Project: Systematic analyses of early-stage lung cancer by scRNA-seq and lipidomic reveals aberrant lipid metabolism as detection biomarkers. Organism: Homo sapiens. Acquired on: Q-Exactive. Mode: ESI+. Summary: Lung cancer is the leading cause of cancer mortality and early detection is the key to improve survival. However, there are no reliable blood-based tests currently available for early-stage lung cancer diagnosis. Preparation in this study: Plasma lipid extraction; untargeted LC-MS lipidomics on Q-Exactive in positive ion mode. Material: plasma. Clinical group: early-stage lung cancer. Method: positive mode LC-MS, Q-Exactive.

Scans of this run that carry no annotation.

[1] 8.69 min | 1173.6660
strong (>30%): 1173.6675
medium (5-30%): 184.0739
weak (<5%): 86.0973 91.9323 692.2786 855.9406 408.1726 340.2156

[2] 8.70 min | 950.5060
strong (>30%): 184.0739
medium (5-30%): 86.0972 950.5069 125.0005 91.9317 185.0778
weak (<5%): 198.0897 914.5182

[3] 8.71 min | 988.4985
strong (>30%): 184.0740
medium (5-30%): 86.0972 125.0004 988.5027 91.9309 185.0773

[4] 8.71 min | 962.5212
strong (>30%): 184.0739
medium (5-30%): 86.0973 962.5289 125.0005

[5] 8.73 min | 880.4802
strong (>30%): 184.0739
medium (5-30%): 86.0973 880.4797 125.0003 91.9323
weak (<5%): 185.0771

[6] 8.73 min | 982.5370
strong (>30%): 184.0739
medium (5-30%): 86.0973 125.0003 982.5373 185.0772
weak (<5%): 71.0737 946.5402 198.0898

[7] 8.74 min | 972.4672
strong (>30%): 184.0740
medium (5-30%): 86.0974 972.4637 125.0003 91.9312 185.0773
weak (<5%): 71.0737

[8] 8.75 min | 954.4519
strong (>30%): 184.0739
medium (5-30%): 86.0972 954.4580 125.0003 185.0772

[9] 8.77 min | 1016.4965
strong (>30%): 184.0740 1016.4941
medium (5-30%): 86.0972 125.0004 198.0905 185.0775 91.9292

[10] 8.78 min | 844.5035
strong (>30%): 184.0739
medium (5-30%): 86.0971 844.4943 91.9340 91.9276 125.0005

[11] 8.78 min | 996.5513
strong (>30%): 184.0739
medium (5-30%): 86.0972 125.0005 91.9329 185.0775

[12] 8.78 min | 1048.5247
strong (>30%): 184.0740
medium (5-30%): 86.0973 1048.5332 125.0004 91.9326 185.0774
weak (<5%): 98.9850
